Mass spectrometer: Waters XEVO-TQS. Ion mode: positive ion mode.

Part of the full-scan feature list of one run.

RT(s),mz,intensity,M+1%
278,621.594,7.2e6,-
282,665.632,9.4e6,-
282,606.360,9.0e6,-
282,578.772,8.6e6,-
282,496.518,7.2e6,-
282,562.642,6.8e6,-
285,606.552,8.9e6,-
285,623.259,6.3e6,-
288,564.114,7.8e6,-
288,622.938,7.3e6,-
294,750.314,7.9e6,-
297,528.268,7.8e6,-
297,608.216,6.9e6,-
297,578.900,6.7e6,-
297,487.877,6.5e6,-
301,606.424,9.8e6,-
301,608.024,8.4e6,-
301,650.270,7.2e6,-
301,579.156,6.2e6,-
304,539.918,7.8e6,-
307,754.730,7.6e6,-
307,489.605,7.5e6,-
307,564.178,7.4e6,-
307,628.123,7.2e6,-
310,579.092,7.0e6,-
313,608.408,6.7e6,-
320,584.533,8.7e6,-
320,623.067,6.7e6,-
323,518.538,8.1e6,-
323,459.903,6.8e6,-
323,579.348,5.9e6,-
326,518.090,7.9e6,-
326,539.982,7.1e6,-
326,583.893,6.8e6,-
329,388.464,8.0e6,-
329,326.433,7.2e6,-
329,579.284,6.6e6,-
332,562.193,1.1e7,-
332,628.187,8.2e6,-
332,325.921,6.7e6,-
335,711.334,8.6e6,-
335,606.168,8.1e6,-
335,561.937,8.0e6,-
335,584.661,7.3e6,-
339,562.065,8.9e6,-
339,652.254,7.0e6,-
339,667.232,6.7e6,-
342,666.848,8.1e6,-
342,326.498,7.6e6,-
342,608.344,6.4e6,-
342,667.168,6.3e6,-
345,752.362,9.8e6,-
345,540.558,9.5e6,-
345,622.810,9.2e6,-
345,539.918,8.5e6,-
345,608.280,7.8e6,-
345,459.903,7.2e6,-
345,652.126,6.9e6,-
345,496.198,6.9e6,-
348,518.410,8.5e6,-
348,584.085,8.1e6,-
348,474.434,8.1e6,-
348,584.021,7.2e6,-
348,388.528,6.7e6,-
351,622.682,1.2e7,-
351,402.611,8.0e6,-
351,798.831,7.9e6,-
351,540.622,7.6e6,-
351,628.123,6.7e6,-
354,798.447,1.2e7,-
354,534.797,7.5e6,-
354,496.326,6.6e6,-
358,474.306,9.4e6,-
358,562.513,9.0e6,-
358,540.046,7.1e6,-
361,539.854,9.1e6,-
361,628.315,7.9e6,-
361,516.170,7.1e6,-
361,607.960,6.8e6,-
364,518.218,9.7e6,-
364,608.216,8.3e6,-
364,474.370,7.7e6,-
364,578.900,6.8e6,-
367,752.426,8.5e6,-
367,667.168,6.7e6,-
370,606.488,8.0e6,-
370,239.818,7.9e6,-
370,563.986,7.8e6,-
370,628.571,7.7e6,-
373,534.605,1.2e7,-
373,579.156,7.2e6,-
377,584.085,7.8e6,-
380,401.715,8.6e6,-
380,474.498,8.1e6,-
380,711.270,7.2e6,-
380,358.185,7.2e6,-
380,579.348,6.1e6,-
383,608.152,7.9e6,-
383,651.998,7.6e6,-
383,666.976,6.7e6,-
386,518.538,8.1e6,-
386,666.912,6.7e6,-
389,562.129,8.4e6,-
389,606.360,8.1e6,-
389,564.178,7.6e6,-
389,562.001,6.5e6,-
392,628.315,8.6e6,-
392,608.280,8.3e6,-
392,651.870,6.6e6,-
396,622.938,8.0e6,-
396,562.578,7.9e6,-
396,518.154,7.9e6,-
396,797.679,7.4e6,-
396,652.190,7.3e6,-
399,578.964,7.8e6,-
399,607.896,7.4e6,-
399,563.922,7.2e6,-
402,797.743,9.9e6,-
402,578.836,7.6e6,-
402,326.369,7.1e6,-
402,607.768,5.9e6,-
405,518.474,7.9e6,-
405,579.284,7.3e6,-
405,489.605,7.3e6,-
405,534.861,7.0e6,-
405,667.232,6.7e6,-
408,754.538,1.2e7,-
408,667.168,7.0e6,-
408,798.959,6.3e6,-
411,564.050,8.8e6,-
418,754.730,9.5e6,-
418,623.131,7.5e6,-
418,520.267,7.1e6,-
418,584.021,7.0e6,-
421,606.552,8.6e6,-
421,606.488,8.6e6,-
421,606.424,8.2e6,-
421,652.126,7.7e6,-
421,606.360,7.6e6,-
421,608.408,7.4e6,-
421,628.571,7.0e6,-
421,518.602,6.0e6,-
424,518.282,9.1e6,-
424,628.251,8.5e6,-
424,579.348,6.7e6,-
424,326.305,6.1e6,-
427,474.178,8.2e6,-
427,518.346,8.1e6,-
427,667.104,7.7e6,-
427,652.318,7.2e6,-
430,608.088,9.7e6,-
430,799.151,8.2e6,-
430,401.715,8.0e6,-
430,474.114,7.3e6,-
430,650.270,5.8e6,-
433,621.594,9.9e6,-
433,140.137,8.1e6,-
433,474.242,7.8e6,-
433,539.982,6.5e6,-
433,140.201,6.2e6,-
437,118.049,2.3e7,-
437,118.241,2.1e7,-
437,117.793,1.8e7,-
437,666.656,1.1e7,-
437,797.807,1.1e7,-
437,117.665,1.1e7,-
437,118.433,9.9e6,-
437,489.605,9.0e6,-
437,752.426,8.6e6,-
437,623.259,8.5e6,-
440,117.921,2.2e7,-
440,117.857,2.0e7,-
440,118.369,1.5e7,-
440,445.693,1.0e7,-
440,578.772,8.8e6,-
440,579.028,8.1e6,-
440,623.387,7.4e6,-
443,118.113,2.2e7,-
443,117.985,2.1e7,-
443,534.669,1.1e7,-
443,561.937,8.1e6,-
443,564.306,8.0e6,-
443,608.280,7.6e6,-
443,564.114,7.4e6,-
443,490.693,7.3e6,-
443,754.922,7.2e6,-
446,623.002,7.9e6,-
446,666.976,7.7e6,-
449,118.305,1.8e7,-
449,798.255,1.3e7,-
449,446.525,1.0e7,-
449,755.051,8.4e6,-
449,564.242,7.1e6,-
449,518.474,6.2e6,-
452,754.666,9.8e6,-
452,579.412,8.0e6,-
452,139.945,7.7e6,-
452,534.989,7.0e6,-
452,583.957,6.7e6,-
456,666.720,9.7e6,-
456,140.073,8.3e6,-
456,139.881,8.2e6,-
456,140.009,8.0e6,-
456,139.817,7.6e6,-
456,606.168,7.6e6,-
456,667.040,6.9e6,-
459,608.152,9.3e6,-
459,578.964,7.6e6,-
459,446.589,7.3e6,-
459,623.451,7.1e6,-
462,623.067,8.3e6,-
462,711.206,8.1e6,-
462,518.410,7.8e6,-
462,652.126,7.5e6,-
462,564.434,7.4e6,-
462,754.858,7.2e6,-
462,579.220,7.0e6,-
465,606.296,9.3e6,-
465,608.344,8.4e6,-
465,534.925,7.0e6,-
465,535.117,7.0e6,-
465,709.541,7.0e6,-
465,535.181,6.6e6,-
465,711.398,6.2e6,-
465,606.552,6.2e6,-
468,535.053,7.3e6,-
468,628.123,7.3e6,-
468,520.138,6.9e6,-
468,540.558,6.5e6,-
468,534.861,6.4e6,-
468,540.750,5.7e6,-
471,606.104,8.1e6,-
471,474.370,7.5e6,-
471,520.202,6.7e6,-
475,797.935,1.2e7,-
475,579.284,8.2e6,-
475,652.190,6.8e6,-
475,496.390,6.3e6,-
478,578.708,1.1e7,-
478,577.620,1.1e7,-
478,666.784,9.0e6,-
478,518.090,8.6e6,-
478,533.581,8.2e6,-
478,564.050,7.6e6,-
478,584.021,7.0e6,-
478,474.498,6.0e6,-
478,628.059,5.8e6,-
481,446.461,1.2e7,-
481,608.088,7.7e6,-
481,608.472,6.1e6,-
484,628.379,8.7e6,-
484,584.085,7.4e6,-
487,564.178,8.9e6,-
487,579.092,7.9e6,-
487,667.168,6.6e6,-
490,753.706,9.9e6,-
490,608.408,8.9e6,-
490,520.267,6.6e6,-
490,606.680,6.6e6,-
490,240.394,6.6e6,-
494,578.900,1.0e7,-
497,117.729,1.4e7,-
497,578.836,8.9e6,-
497,606.360,7.8e6,-
497,623.194,7.2e6,-
497,563.858,7.0e6,-
497,583.957,6.9e6,-
497,628.635,6.5e6,-
497,519.882,6.3e6,-
497,519.946,5.9e6,-
500,578.644,1.3e7,-
500,622.746,1.0e7,-
500,622.875,1.0e7,-
500,540.110,8.5e6,-
500,667.040,7.5e6,-
500,607.960,7.1e6,-
503,754.602,1.0e7,-
503,518.346,7.7e6,-
503,474.242,7.5e6,-
503,540.494,7.3e6,-
503,623.323,7.1e6,-
503,535.117,6.0e6,-
503,652.382,5.9e6,-
506,608.024,8.2e6,-
506,623.002,8.2e6,-
506,584.597,8.1e6,-
506,534.733,8.1e6,-
506,651.934,6.5e6,-
506,535.245,6.2e6,-
509,118.177,2.1e7,-
509,584.661,7.1e6,-
513,540.046,7.6e6,-
513,562.705,7.5e6,-
513,666.912,7.0e6,-
513,520.075,6.6e6,-
516,150.060,2.3e7,-
516,564.242,8.7e6,-
516,562.578,8.0e6,-
516,667.232,7.2e6,-
516,496.198,6.4e6,-
516,490.757,6.0e6,-
516,520.202,5.3e6,-
519,150.381,1.6e7,-
519,490.565,1.1e7,-
519,755.051,5.8e6,-
522,150.189,2.4e7,-
522,564.370,8.1e6,-
522,797.679,6.5e6,-
522,798.831,6.2e6,-
525,149.996,2.7e7,-
525,150.125,2.4e7,-
525,150.253,2.2e7,-
525,149.868,2.2e7,-
525,149.932,2.2e7,-
525,150.317,2.1e7,-
525,149.804,2.1e7,-
525,149.676,1.4e7,-
525,303.644,7.4e6,-
525,607.832,7.1e6,-
525,445.629,6.5e6,-
525,652.062,6.5e6,-
528,149.740,2.0e7,-
528,150.445,1.2e7,-
528,358.249,7.1e6,-
528,666.976,6.7e6,-
528,608.408,6.1e6,-
532,606.424,8.2e6,-
532,534.797,8.0e6,-
532,534.989,6.8e6,-
532,652.318,6.5e6,-
532,623.387,6.5e6,-
532,535.053,6.5e6,-
532,540.622,6.1e6,-
535,496.326,6.4e6,-
535,474.178,6.1e6,-
535,606.552,6.1e6,-
535,628.187,5.8e6,-
535,535.309,5.8e6,-
538,650.334,6.7e6,-
538,496.262,5.9e6,-
541,358.121,6.9e6,-
541,562.065,6.7e6,-
541,755.179,5.7e6,-
541,490.949,5.1e6,-
544,753.642,8.4e6,-
547,563.922,7.1e6,-
551,490.629,9.9e6,-
551,474.434,6.3e6,-
554,610.009,8.2e6,-
554,584.597,7.4e6,-
554,388.400,7.0e6,-
557,686.307,1.1e7,-
560,683.874,2.7e7,-
560,683.810,2.7e7,-
560,683.938,2.6e7,-
560,684.066,2.6e7,-
560,684.002,2.5e7,-
560,683.746,2.5e7,-
560,683.618,2.4e7,-
560,684.387,2.3e7,-
560,683.554,2.3e7,-
560,684.258,2.2e7,-
560,684.195,2.2e7,-
560,683.490,2.2e7,-
560,684.130,2.2e7,-
560,684.322,2.1e7,-
560,683.682,2.1e7,-
560,685.027,2.1e7,-
560,684.514,1.9e7,-
560,684.835,1.9e7,-
560,684.963,1.8e7,-
560,684.771,1.8e7,-
560,684.899,1.7e7,-
560,685.923,1.7e7,-
560,684.450,1.7e7,-
560,684.643,1.7e7,-
560,685.411,1.7e7,-
560,684.579,1.6e7,-
560,684.706,1.6e7,-
560,685.219,1.6e7,-
560,685.987,1.6e7,-
560,685.091,1.5e7,-
560,685.283,1.5e7,-
560,685.347,1.5e7,-
560,685.155,1.5e7,-
560,685.667,1.5e7,-
560,685.603,1.4e7,-
560,685.539,1.4e7,-
560,686.179,1.4e7,-
560,686.115,1.4e7,-
560,685.859,1.4e7,-
560,685.475,1.4e7,-
560,683.426,1.4e7,-
560,685.795,1.4e7,-
560,685.731,1.2e7,-
560,686.051,1.2e7,-
560,686.243,1.1e7,-
560,240.458,7.3e6,-
563,760.363,1.4e7,-
566,757.803,2.9e7,-
